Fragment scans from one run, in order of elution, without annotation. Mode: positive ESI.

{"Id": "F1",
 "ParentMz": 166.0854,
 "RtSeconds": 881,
 "peaks": {"163.961": 28, "160.030": 37, "154.958": 33, "152.958": 31, "146.994": 30, "145.947": 33, "143.981": 34, "142.981": 73, "138.043": 46, "134.941": 59, "134.167": 18, "134.102": 10, "134.033": 44, "133.978": 100, "127.991": 40, "126.971": 35, "125.988": 52, "124.975": 35, "120.944": 25, "120.081": 95, "120.022": 59, "116.927": 49, "115.969": 43, "106.971": 26, "103.051": 58, "102.892": 36, "96.993": 31, "88.952": 33}}

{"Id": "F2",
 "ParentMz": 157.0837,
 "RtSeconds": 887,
 "peaks": {"157.081": 44, "144.980": 24, "142.986": 62, "139.026": 24, "137.961": 40, "137.063": 24, "135.983": 30, "134.997": 25, "134.972": 31, "134.938": 31, "134.056": 26, "133.980": 100, "129.953": 33, "128.985": 28, "128.022": 32, "125.003": 23, "124.977": 31, "121.059": 25, "120.924": 23, "116.974": 67, "115.967": 79, "107.980": 25, "107.961": 30, "106.966": 37, "100.070": 24, "97.959": 88, "88.948": 32, "61.983": 31}}

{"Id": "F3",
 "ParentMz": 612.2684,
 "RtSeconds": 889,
 "peaks": {"612.272": 100, "609.242": 44, "606.590": 26, "606.262": 39, "606.017": 39, "598.930": 30, "595.757": 29, "592.538": 34, "566.765": 42, "566.253": 35, "560.204": 31, "556.872": 28, "554.828": 38, "553.873": 28, "551.745": 27, "536.983": 23, "534.916": 32, "526.296": 50, "519.925": 25, "516.290": 45, "515.468": 34, "498.824": 34, "470.245": 16, "470.151": 39, "354.342": 16, "314.075": 16, "239.095": 34, "171.093": 39}}

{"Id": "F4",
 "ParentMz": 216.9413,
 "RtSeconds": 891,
 "peaks": {"213.980": 51, "204.048": 61, "201.918": 46, "196.064": 52, "192.939": 48, "191.940": 52, "186.992": 46, "184.961": 54, "178.023": 72, "174.995": 100, "173.984": 53, "168.992": 53, "165.035": 57, "160.046": 61, "156.967": 47, "156.024": 55, "152.951": 53, "151.001": 53, "148.037": 58, "147.023": 45, "136.977": 45, "130.032": 49, "128.991": 48, "116.026": 49, "115.137": 62, "112.114": 52, "100.070": 51, "98.973": 47}}

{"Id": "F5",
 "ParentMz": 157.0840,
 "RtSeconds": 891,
 "peaks": {"154.906": 21, "152.955": 50, "152.036": 25, "148.950": 25, "145.971": 27, "144.882": 11, "142.986": 55, "142.081": 27, "135.976": 33, "134.995": 25, "134.973": 31, "134.942": 20, "133.977": 100, "129.052": 25, "127.831": 9, "125.990": 33, "124.975": 74, "118.931": 19, "117.979": 23, "116.968": 38, "116.932": 23, "115.967": 39, "106.990": 60, "106.958": 20, "97.959": 47, "96.995": 28}}

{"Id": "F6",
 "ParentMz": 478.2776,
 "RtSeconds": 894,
 "peaks": {"475.833": 85, "466.222": 61, "459.361": 73, "436.752": 76, "431.878": 61, "429.436": 66, "419.843": 68, "418.183": 61, "412.041": 85, "408.207": 61, "390.887": 74, "390.203": 55, "388.210": 73, "381.854": 82, "377.901": 55, "376.854": 56, "345.168": 62, "337.033": 55, "332.214": 73, "321.241": 92, "293.877": 58, "225.092": 56, "205.060": 75, "169.106": 76, "155.079": 100, "145.047": 60, "113.093": 64, "110.067": 55}}

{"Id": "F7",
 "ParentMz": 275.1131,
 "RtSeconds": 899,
 "peaks": {"275.111": 100, "273.191": 23, "270.928": 30, "259.037": 25, "252.966": 31, "237.119": 25, "236.947": 24, "235.953": 41, "234.951": 60, "232.943": 22, "229.951": 22, "227.010": 22, "218.959": 24, "218.938": 27, "216.939": 92, "204.935": 22, "198.958": 38, "198.931": 70, "196.920": 24, "193.912": 26, "191.943": 29, "187.057": 33, "181.917": 30, "162.938": 38, "159.933": 22, "158.926": 24, "152.950": 21, "134.942": 40}}

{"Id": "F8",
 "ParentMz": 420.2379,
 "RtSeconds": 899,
 "peaks": {"420.242": 100, "410.231": 37, "401.837": 31, "401.725": 49, "398.897": 31, "397.044": 38, "387.878": 34, "387.005": 45, "386.719": 36, "384.193": 29, "382.667": 35, "374.846": 34, "366.866": 35, "344.046": 31, "340.980": 36, "339.902": 45, "299.910": 37, "298.133": 34, "293.921": 30, "267.116": 34, "249.255": 28, "244.913": 31, "233.906": 35, "199.843": 37, "199.068": 40, "165.066": 34, "87.103": 35, "76.004": 34}}

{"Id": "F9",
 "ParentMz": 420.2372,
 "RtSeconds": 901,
 "peaks": {"420.238": 100, "416.781": 22, "408.863": 23, "398.881": 30, "398.206": 22, "397.393": 31, "390.864": 20, "388.344": 31, "384.880": 34, "380.938": 29, "380.155": 21, "379.376": 33, "379.229": 30, "378.904": 24, "372.091": 31, "362.893": 18, "350.873": 33, "345.135": 18, "326.832": 34, "326.150": 25, "323.394": 39, "320.041": 30, "299.315": 29, "267.103": 16, "247.128": 26, "234.947": 21, "143.116": 17, "143.076": 18}}

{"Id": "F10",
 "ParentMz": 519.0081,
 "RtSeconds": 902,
 "peaks": {"517.290": 49, "511.031": 38, "510.528": 82, "510.030": 34, "509.989": 45, "508.051": 39, "507.500": 100, "499.256": 41, "498.490": 91, "490.233": 34, "490.145": 39, "489.216": 41, "481.838": 51, "480.992": 47, "480.530": 40, "471.182": 47, "456.430": 36, "451.473": 45, "438.837": 45, "437.351": 36, "433.940": 66, "426.844": 47, "339.422": 49, "336.870": 34, "308.903": 42, "238.131": 42, "163.077": 38, "150.969": 38}}

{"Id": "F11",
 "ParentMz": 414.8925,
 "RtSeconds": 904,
 "peaks": {"399.008": 36, "396.896": 35, "392.131": 40, "385.856": 35, "383.205": 38, "379.926": 48, "376.334": 41, "368.873": 46, "359.877": 43, "351.876": 41, "350.978": 43, "341.925": 40, "329.913": 38, "328.189": 47, "326.915": 35, "311.094": 48, "307.081": 41, "302.963": 40, "288.925": 37, "281.098": 100, "274.343": 38, "269.918": 36, "217.095": 42, "196.895": 44, "163.905": 48, "136.060": 65, "116.073": 35, "100.072": 35}}

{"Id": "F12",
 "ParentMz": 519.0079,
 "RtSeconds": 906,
 "peaks": {"519.000": 31, "516.923": 34, "516.783": 34, "507.818": 37, "507.492": 56, "502.825": 31, "502.116": 34, "500.500": 31, "499.007": 36, "498.490": 100, "493.589": 41, "491.237": 32, "489.496": 31, "480.573": 31, "480.455": 34, "478.805": 31, "472.802": 29, "470.828": 29, "464.370": 32, "459.924": 29, "436.063": 43, "433.961": 31, "410.851": 30, "401.925": 29, "395.473": 29, "375.763": 34, "307.057": 42, "290.027": 30}}

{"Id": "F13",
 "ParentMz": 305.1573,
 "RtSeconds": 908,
 "peaks": {"305.157": 100, "290.912": 12, "284.967": 9, "279.269": 14, "271.915": 12, "268.926": 11, "263.308": 9, "261.893": 13, "245.898": 9, "243.084": 14, "242.911": 10, "241.113": 10, "237.879": 9, "236.899": 12, "234.965": 9, "230.953": 12, "222.970": 10, "221.962": 10, "212.986": 14, "211.954": 11, "198.928": 9, "192.988": 10, "181.039": 11, "171.067": 10, "167.049": 10, "158.906": 10, "157.017": 10, "152.957": 11}}

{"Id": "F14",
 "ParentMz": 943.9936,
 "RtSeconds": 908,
 "peaks": {"943.993": 100, "925.862": 7, "843.647": 13, "820.116": 10, "797.704": 10, "794.389": 10, "768.735": 21, "741.708": 2, "735.310": 12, "592.239": 5, "565.057": 10, "300.145": 19}}

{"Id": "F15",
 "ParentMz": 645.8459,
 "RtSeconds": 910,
 "peaks": {"645.844": 100, "643.377": 26, "636.862": 30, "621.430": 33, "619.989": 24, "585.781": 28, "571.318": 22, "568.902": 29, "565.747": 29, "563.966": 24, "562.852": 23, "554.772": 25, "538.394": 29, "482.357": 24, "464.888": 28, "414.232": 21, "411.234": 24, "397.318": 26, "355.252": 21, "355.218": 25, "327.195": 21, "325.651": 25, "257.168": 24, "256.181": 22, "185.153": 21, "175.119": 31, "171.111": 21, "130.107": 29}}

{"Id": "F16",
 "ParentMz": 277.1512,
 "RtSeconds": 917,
 "peaks": {"277.153": 52, "258.912": 25, "256.977": 33, "239.944": 22, "239.000": 22, "235.969": 30, "234.953": 100, "233.031": 26, "225.071": 31, "217.940": 32, "216.941": 64, "216.032": 33, "215.049": 23, "209.924": 23, "207.050": 22, "202.019": 22, "201.997": 29, "201.952": 26, "198.964": 52, "198.937": 23, "180.952": 65, "152.957": 25, "139.005": 25, "134.941": 28, "132.083": 25, "121.995": 23, "116.936": 24, "99.007": 22}}

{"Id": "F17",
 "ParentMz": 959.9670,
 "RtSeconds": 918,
 "peaks": {"959.968": 100, "957.971": 14, "940.622": 9, "912.298": 11, "906.296": 7, "903.592": 8, "897.976": 12, "875.417": 16, "872.085": 8, "865.362": 4, "845.155": 9, "843.843": 9, "840.980": 13, "811.075": 16, "746.780": 10, "738.667": 8, "558.544": 10, "538.828": 15, "203.058": 17, "76.882": 2}}

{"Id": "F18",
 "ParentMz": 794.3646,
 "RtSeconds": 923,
 "peaks": {"794.354": 100, "787.934": 61, "786.350": 84, "784.834": 72, "779.706": 48, "777.836": 61, "777.215": 53, "765.678": 69, "732.687": 49, "731.750": 53, "719.399": 56, "713.082": 79, "710.828": 59, "692.901": 57, "682.046": 72, "681.319": 48, "618.065": 64, "577.772": 53, "493.240": 47, "490.766": 52, "489.775": 57, "479.171": 49, "421.161": 60, "387.244": 67, "289.168": 61, "244.167": 72, "243.137": 72, "217.080": 68}}

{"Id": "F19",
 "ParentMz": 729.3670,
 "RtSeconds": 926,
 "peaks": {"729.365": 100, "726.360": 21, "725.840": 32, "725.333": 38, "721.716": 24, "693.838": 22, "684.854": 21, "631.174": 21, "622.735": 21, "615.250": 23, "554.336": 21, "554.304": 21, "543.282": 24, "518.932": 20, "509.706": 23, "465.340": 22, "463.744": 25, "456.255": 29, "452.191": 22, "450.240": 22, "427.230": 26, "426.261": 22, "426.216": 20, "359.192": 23, "270.141": 21, "258.140": 38, "246.085": 20, "129.066": 23}}

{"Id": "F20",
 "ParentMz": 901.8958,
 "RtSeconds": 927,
 "peaks": {"901.907": 100, "898.036": 27, "892.867": 25, "869.990": 29, "854.793": 32, "852.332": 27, "851.410": 27, "851.346": 24, "845.236": 25, "816.845": 30, "812.860": 24, "802.338": 29, "773.262": 26, "762.380": 24, "760.843": 24, "719.532": 28, "674.769": 31, "664.786": 26, "640.772": 25, "596.718": 24, "572.331": 23, "570.250": 44, "540.274": 23, "524.232": 29, "477.274": 25, "444.206": 32, "289.143": 60, "118.087": 34}}

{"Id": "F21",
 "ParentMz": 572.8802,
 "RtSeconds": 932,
 "peaks": {"572.884": 100, "571.319": 41, "570.573": 49, "567.807": 51, "567.215": 37, "563.880": 52, "563.212": 39, "558.192": 42, "555.911": 55, "546.960": 38, "542.662": 38, "530.630": 38, "524.670": 42, "501.204": 43, "483.223": 42, "479.824": 38, "473.672": 39, "473.157": 37, "472.664": 38, "459.161": 45, "439.189": 38, "428.094": 40, "424.113": 39, "402.212": 37, "392.131": 39, "369.025": 42, "171.103": 39, "155.107": 38}}

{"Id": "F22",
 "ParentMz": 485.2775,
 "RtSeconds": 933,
 "peaks": {"483.214": 48, "482.218": 70, "481.917": 57, "477.231": 62, "474.438": 56, "465.931": 47, "459.498": 100, "457.361": 69, "444.114": 47, "442.928": 52, "439.391": 55, "433.107": 62, "432.139": 56, "428.884": 52, "425.133": 49, "397.199": 50, "367.084": 52, "350.873": 81, "348.074": 55, "329.133": 55, "328.171": 55, "275.085": 58, "257.089": 50, "247.841": 49, "211.012": 48, "203.112": 58, "180.090": 61, "161.044": 46}}

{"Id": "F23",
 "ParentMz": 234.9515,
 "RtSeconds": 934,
 "peaks": {"234.949": 100, "232.958": 24, "231.930": 32, "217.033": 25, "216.941": 24, "212.960": 29, "211.911": 35, "200.930": 23, "199.102": 20, "199.012": 22, "198.928": 55, "196.948": 22, "196.086": 25, "191.992": 24, "191.940": 32, "191.073": 25, "179.062": 33, "174.072": 40, "171.028": 17, "168.926": 38, "166.023": 21, "162.932": 27, "139.078": 22, "138.944": 20, "136.009": 35, "125.027": 21, "113.062": 22, "109.086": 28}}

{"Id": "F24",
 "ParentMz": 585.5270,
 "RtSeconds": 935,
 "peaks": {"585.528": 100, "583.330": 55, "582.864": 57, "573.555": 43, "570.245": 55, "560.811": 47, "555.570": 93, "552.788": 44, "549.553": 56, "549.362": 42, "540.237": 49, "539.826": 46, "539.004": 42, "497.298": 42, "472.344": 44, "471.743": 44, "468.837": 44, "459.945": 47, "446.833": 42, "439.099": 41, "368.220": 53, "356.126": 49, "350.810": 46, "276.136": 53, "175.114": 45, "145.059": 46, "120.088": 42, "118.089": 57}}

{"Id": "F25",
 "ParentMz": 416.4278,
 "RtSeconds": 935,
 "peaks": {"416.430": 51, "411.940": 51, "405.236": 40, "403.461": 58, "384.876": 45, "380.706": 48, "373.170": 42, "366.204": 40, "361.380": 41, "327.170": 41, "323.687": 46, "321.883": 53, "312.699": 46, "290.139": 44, "272.098": 42, "217.084": 57, "199.212": 40, "189.121": 40, "189.086": 100, "129.073": 41, "118.088": 45, "91.970": 40}}

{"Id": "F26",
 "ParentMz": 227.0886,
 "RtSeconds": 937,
 "peaks": {"227.088": 100, "214.964": 18, "209.138": 15, "208.076": 18, "203.024": 18, "194.017": 15, "193.968": 17, "191.993": 19, "191.139": 14, "190.082": 19, "185.968": 16, "185.047": 14, "184.972": 44, "182.962": 15, "182.941": 38, "178.002": 16, "174.979": 19, "169.981": 15, "166.959": 23, "166.939": 19, "156.973": 17, "148.951": 20, "138.971": 19, "135.944": 17, "120.956": 18, "107.052": 16, "66.997": 16, "66.091": 16}}

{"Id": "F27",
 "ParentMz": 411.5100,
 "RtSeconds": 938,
 "peaks": {"411.506": 100, "409.181": 19, "408.682": 20, "408.228": 18, "406.174": 21, "403.681": 19, "402.180": 23, "396.146": 23, "380.035": 30, "374.419": 24, "373.156": 25, "373.093": 24, "368.892": 19, "368.865": 23, "364.877": 25, "359.259": 23, "359.014": 25, "357.234": 26, "354.424": 26, "351.060": 19, "348.123": 25, "346.959": 30, "300.055": 27, "293.107": 21, "273.070": 25, "246.063": 19, "227.114": 20, "168.063": 21}}

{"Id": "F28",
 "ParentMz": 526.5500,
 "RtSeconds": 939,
 "peaks": {"526.550": 100, "524.819": 9, "521.653": 10, "520.877": 9, "516.484": 9, "511.202": 8, "510.689": 8, "496.593": 9, "477.196": 11, "476.176": 9, "475.811": 13, "473.295": 11, "464.485": 11, "459.225": 10, "453.494": 8, "423.273": 8, "411.742": 8, "407.160": 9, "397.147": 9, "394.161": 13, "373.185": 10, "337.892": 9, "333.941": 11, "239.067": 9, "189.097": 10, "171.080": 11, "144.063": 12, "118.068": 7}}

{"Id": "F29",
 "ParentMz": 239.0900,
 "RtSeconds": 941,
 "peaks": {"239.088": 100, "237.079": 14, "229.077": 18, "226.046": 18, "224.877": 18, "218.941": 12, "202.979": 22, "201.926": 14, "199.068": 11, "197.042": 17, "192.091": 11, "189.045": 14, "186.921": 17, "182.935": 12, "181.055": 17, "173.931": 20, "171.040": 13, "169.085": 10, "159.074": 15, "147.092": 15, "146.996": 10, "143.016": 14, "134.951": 14, "132.903": 12, "120.908": 22, "118.011": 17, "112.015": 17, "73.892": 17}}

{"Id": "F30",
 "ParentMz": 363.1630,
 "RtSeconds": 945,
 "peaks": {"356.858": 100, "332.896": 75, "332.856": 68, "322.879": 70, "321.173": 78, "316.225": 73, "308.913": 62, "305.156": 62, "301.928": 94, "300.706": 68, "283.927": 90, "275.850": 84, "260.922": 68, "255.869": 62, "255.258": 76, "243.075": 75, "242.124": 79, "231.213": 63, "225.055": 90, "217.951": 63, "209.063": 70, "206.124": 73, "203.052": 89, "194.910": 65, "194.147": 75, "184.958": 87, "163.031": 68, "145.062": 92}}

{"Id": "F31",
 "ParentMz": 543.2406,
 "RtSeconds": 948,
 "peaks": {"540.306": 45, "522.599": 51, "519.012": 56, "516.977": 43, "510.506": 45, "510.000": 81, "507.997": 44, "507.504": 100, "499.917": 48, "499.010": 47, "498.494": 75, "489.488": 43, "464.877": 45, "463.072": 48, "445.191": 45, "444.176": 45, "443.671": 48, "440.525": 53, "428.843": 49, "413.920": 53, "391.347": 57, "364.194": 51, "360.836": 47, "352.678": 46, "201.128": 51, "174.136": 46, "173.129": 71, "150.964": 43}}

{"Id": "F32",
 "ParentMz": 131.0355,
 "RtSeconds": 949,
 "peaks": {"124.958": 38, "123.017": 64, "118.916": 52, "116.931": 100, "111.007": 62, "101.983": 63, "97.990": 92}}

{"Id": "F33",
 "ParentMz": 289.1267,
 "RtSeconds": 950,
 "peaks": {"289.127": 100, "287.111": 31, "266.976": 32, "261.069": 28, "257.960": 27, "248.988": 24, "247.913": 25, "245.948": 33, "243.046": 34, "241.034": 25, "234.959": 25, "233.070": 27, "231.119": 26, "228.914": 23, "225.043": 42, "223.104": 30, "218.944": 24, "211.026": 26, "207.013": 24, "206.036": 22, "201.006": 23, "193.046": 22, "187.013": 22, "182.062": 29, "181.051": 36, "172.936": 22, "163.994": 26, "114.134": 23}}

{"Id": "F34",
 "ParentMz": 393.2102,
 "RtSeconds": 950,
 "peaks": {"393.214": 100, "391.195": 45, "390.895": 26, "383.695": 26, "378.898": 24, "377.913": 24, "360.379": 28, "355.884": 30, "355.439": 30, "347.989": 35, "347.863": 33, "346.865": 25, "342.686": 32, "340.386": 26, "336.879": 39, "333.408": 29, "331.193": 24, "326.965": 24, "321.131": 32, "308.162": 31, "294.911": 29, "281.126": 25, "278.963": 34, "181.060": 24, "163.038": 31, "143.984": 26, "136.064": 25, "77.004": 26}}

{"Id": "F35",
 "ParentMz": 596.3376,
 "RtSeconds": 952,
 "peaks": {"596.346": 100, "594.361": 38, "585.835": 41, "565.805": 37, "562.612": 38, "562.498": 37, "557.623": 38, "556.300": 37, "553.304": 73, "553.270": 59, "552.809": 37, "545.807": 48, "534.255": 53, "524.915": 51, "520.950": 53, "518.303": 44, "479.745": 41, "467.808": 48, "460.368": 46, "426.750": 37, "346.866": 40, "346.189": 48, "343.172": 45, "301.138": 38, "294.181": 61, "270.167": 51, "200.188": 42, "116.067": 48}}

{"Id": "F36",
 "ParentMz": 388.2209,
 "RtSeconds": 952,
 "peaks": {"388.218": 100, "386.270": 35, "386.153": 25, "385.770": 31, "385.220": 36, "382.932": 39, "369.882": 25, "357.877": 29, "348.872": 33, "346.911": 27, "344.677": 28, "329.884": 39, "326.656": 31, "325.913": 34, "304.175": 27, "298.975": 27, "292.811": 27, "281.020": 27, "270.916": 27, "266.941": 25, "257.034": 26, "253.040": 27, "238.158": 34, "225.065": 34, "218.110": 25, "213.111": 37, "142.017": 40, "129.116": 27}}

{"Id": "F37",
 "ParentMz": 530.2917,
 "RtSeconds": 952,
 "peaks": {"527.543": 76, "524.246": 64, "524.095": 69, "523.645": 61, "521.581": 84, "521.318": 65, "517.534": 72, "513.259": 100, "507.818": 73, "502.499": 72, "483.397": 71, "468.815": 75, "462.880": 69, "444.721": 83, "443.523": 76, "437.276": 65, "411.218": 67, "410.759": 63, "400.196": 96, "399.200": 89, "373.174": 68, "353.197": 75, "286.116": 67, "240.129": 65, "223.113": 72, "201.119": 81, "172.094": 89, "154.056": 76}}

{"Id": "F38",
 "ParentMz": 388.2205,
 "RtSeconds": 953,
 "peaks": {"388.224": 100, "372.893": 44, "371.420": 43, "361.293": 39, "344.961": 45, "344.193": 40, "341.373": 36, "340.217": 50, "328.887": 36, "327.005": 40, "318.897": 56, "313.966": 52, "310.877": 34, "309.910": 51, "302.869": 42, "299.831": 38, "296.970": 38, "294.883": 43, "290.902": 42, "274.933": 35, "269.925": 47, "232.958": 46, "202.093": 38, "194.907": 37, "185.066": 34, "164.930": 58, "159.006": 34, "149.026": 49}}

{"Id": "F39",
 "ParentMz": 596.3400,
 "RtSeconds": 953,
 "peaks": {"596.335": 100, "593.376": 34, "588.320": 34, "571.599": 34, "552.800": 38, "544.664": 32, "537.329": 43, "528.498": 34, "525.498": 32, "522.763": 34, "521.786": 32, "510.438": 38, "498.882": 33, "497.923": 32, "482.882": 37, "460.730": 31, "460.470": 32, "454.694": 35, "448.331": 40, "385.750": 35, "351.704": 33, "315.211": 34, "300.910": 36, "270.101": 43, "244.158": 32, "227.173": 66, "200.187": 34, "190.134": 32}}

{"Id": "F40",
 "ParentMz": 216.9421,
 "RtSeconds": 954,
 "peaks": {"215.121": 73, "213.988": 58, "206.947": 53, "202.034": 48, "201.946": 69, "200.947": 100, "199.091": 59, "193.077": 56, "193.002": 66, "192.947": 59, "183.140": 52, "180.002": 80, "179.965": 92, "172.999": 97, "171.150": 58, "170.965": 61, "167.041": 81, "160.056": 83, "157.967": 72, "156.965": 77, "155.010": 58, "152.954": 75, "140.041": 66, "134.939": 62, "134.068": 73, "124.956": 64, "122.070": 48, "119.046": 73}}

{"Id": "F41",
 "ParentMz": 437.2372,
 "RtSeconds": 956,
 "peaks": {"435.149": 59, "434.266": 62, "416.891": 80, "407.244": 62, "400.427": 88, "400.172": 69, "393.825": 81, "393.707": 91, "382.181": 92, "380.864": 75, "376.990": 58, "370.371": 72, "354.843": 66, "350.847": 62, "342.932": 80, "333.959": 92, "332.856": 64, "326.138": 66, "306.858": 62, "297.906": 100, "286.903": 84, "284.980": 64, "281.076": 67, "280.044": 69, "204.122": 61, "195.090": 94, "146.023": 83, "137.096": 70}}

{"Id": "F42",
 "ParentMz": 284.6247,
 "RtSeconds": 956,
 "peaks": {"276.111": 64, "268.919": 63, "267.074": 59, "266.116": 53, "264.956": 59, "261.922": 64, "260.961": 50, "260.928": 51, "252.973": 63, "245.006": 71, "244.937": 100, "238.987": 53, "237.076": 61, "227.923": 51, "223.930": 53, "221.929": 75, "214.067": 74, "212.928": 70, "210.018": 63, "192.020": 51, "185.087": 84, "183.950": 88, "171.051": 70, "167.146": 50, "163.028": 80, "134.937": 63, "132.083": 61, "103.096": 87}}

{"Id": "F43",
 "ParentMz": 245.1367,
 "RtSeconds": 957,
 "peaks": {"245.138": 100, "243.056": 9, "243.025": 10, "239.942": 11, "234.061": 11, "230.929": 9, "226.075": 9, "212.922": 10, "208.050": 9, "203.928": 8, "203.058": 10, "203.024": 9, "199.919": 10, "197.096": 12, "193.915": 9, "192.138": 11, "186.929": 8, "184.029": 8, "182.984": 8, "165.020": 8, "163.013": 9, "156.012": 9, "152.982": 10, "152.952": 9, "151.013": 10, "149.964": 10, "131.933": 9, "123.043": 8}}

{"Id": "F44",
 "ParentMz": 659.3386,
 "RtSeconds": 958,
 "peaks": {"659.332": 100, "657.363": 28, "651.909": 28, "648.330": 28, "642.329": 38, "641.339": 26, "621.386": 30, "572.346": 27, "572.265": 31, "549.273": 31, "533.231": 29, "529.271": 27, "526.296": 27, "509.087": 32, "506.206": 38, "487.367": 26, "418.265": 33, "398.444": 28, "342.230": 28, "335.098": 26, "318.134": 27, "283.107": 32, "271.112": 31, "266.071": 26, "265.837": 35, "252.076": 28, "244.090": 37, "138.090": 27}}

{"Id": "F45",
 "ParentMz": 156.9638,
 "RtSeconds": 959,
 "peaks": {"152.994": 47, "151.025": 36, "145.043": 36, "142.998": 16, "142.981": 56, "142.034": 23, "140.861": 52, "140.069": 43, "138.963": 12, "136.938": 26, "134.942": 35, "133.983": 88, "133.052": 50, "133.031": 74, "127.004": 40, "124.983": 51, "116.977": 100, "116.927": 42, "116.060": 20, "115.979": 41, "115.035": 34, "115.014": 61, "110.974": 42, "110.031": 50, "106.991": 78, "97.959": 45, "88.959": 50}}

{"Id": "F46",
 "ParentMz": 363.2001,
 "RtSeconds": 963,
 "peaks": {"363.198": 100, "361.247": 9, "356.752": 9, "353.679": 7, "350.366": 8, "338.894": 14, "336.880": 8, "331.229": 7, "329.212": 9, "324.070": 8, "315.878": 7, "306.381": 7, "294.851": 8, "286.897": 7, "281.163": 8, "270.981": 8, "267.002": 8, "261.912": 8, "233.903": 7, "213.166": 8, "203.007": 10, "169.085": 7, "164.104": 8, "158.065": 7, "150.093": 7, "112.937": 10, "101.049": 8, "98.991": 9}}

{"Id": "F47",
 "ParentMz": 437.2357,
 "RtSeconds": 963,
 "peaks": {"437.235": 100, "434.204": 36, "414.863": 30, "407.216": 31, "396.466": 50, "393.202": 39, "390.105": 38, "384.189": 45, "376.199": 37, "375.192": 34, "374.092": 29, "368.147": 45, "356.084": 35, "355.844": 32, "349.886": 45, "333.952": 47, "331.993": 32, "318.879": 34, "315.017": 30, "310.698": 30, "308.930": 34, "306.130": 49, "302.920": 39, "297.172": 35, "281.146": 49, "243.090": 39, "234.962": 38, "169.070": 35}}

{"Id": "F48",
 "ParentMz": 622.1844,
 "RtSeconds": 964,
 "peaks": {"619.726": 30, "619.059": 30, "615.817": 36, "614.914": 34, "611.682": 37, "606.629": 30, "602.004": 35, "597.573": 31, "592.978": 31, "588.667": 29, "588.329": 29, "586.224": 30, "582.753": 30, "582.715": 31, "582.205": 100, "566.319": 28, "556.627": 32, "538.196": 31, "497.847": 28, "458.305": 29, "450.284": 35, "441.147": 35, "411.254": 29, "355.136": 30, "312.091": 34, "279.089": 31, "136.071": 33, "125.985": 31}}

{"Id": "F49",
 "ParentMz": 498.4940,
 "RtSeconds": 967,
 "peaks": {"496.305": 63, "495.906": 74, "488.737": 63, "487.199": 68, "473.256": 65, "472.884": 91, "464.237": 60, "462.512": 93, "453.867": 63, "453.710": 79, "452.898": 74, "451.747": 97, "443.906": 81, "436.873": 62, "424.182": 59, "415.982": 100, "398.341": 59, "394.824": 84, "393.250": 72, "388.207": 59, "360.857": 81, "360.364": 90, "360.160": 96, "360.111": 65, "352.215": 78, "243.143": 79, "190.115": 66, "114.072": 87}}

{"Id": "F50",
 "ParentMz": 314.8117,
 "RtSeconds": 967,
 "peaks": {"314.811": 37, "312.946": 34, "312.921": 49, "308.805": 38, "305.129": 43, "301.890": 29, "294.921": 64, "278.910": 32, "277.910": 34, "276.991": 40, "276.908": 100, "275.118": 38, "269.033": 32, "261.896": 36, "258.915": 30, "258.889": 31, "258.116": 37, "253.932": 35, "225.910": 38, "224.028": 29, "223.121": 32, "218.944": 29, "197.076": 33, "171.106": 31, "170.892": 31, "120.077": 29, "107.056": 34, "104.057": 31}}

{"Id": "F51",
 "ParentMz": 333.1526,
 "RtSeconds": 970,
 "peaks": {"333.153": 100, "331.167": 35, "331.126": 33, "317.935": 27, "316.016": 38, "315.119": 41, "306.868": 28, "305.091": 45, "301.061": 32, "296.860": 27, "295.926": 39, "294.914": 40, "291.295": 39, "285.091": 43, "284.873": 52, "281.863": 47, "276.948": 38, "276.920": 41, "276.900": 31, "262.144": 35, "234.947": 31, "229.044": 33, "216.942": 32, "192.911": 35, "174.139": 47, "170.994": 49, "157.091": 41, "120.079": 26}}

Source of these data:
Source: Mus musculus
MS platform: maXis
Material: serum
Study: Autism MIA mouse model 20140808
Accession: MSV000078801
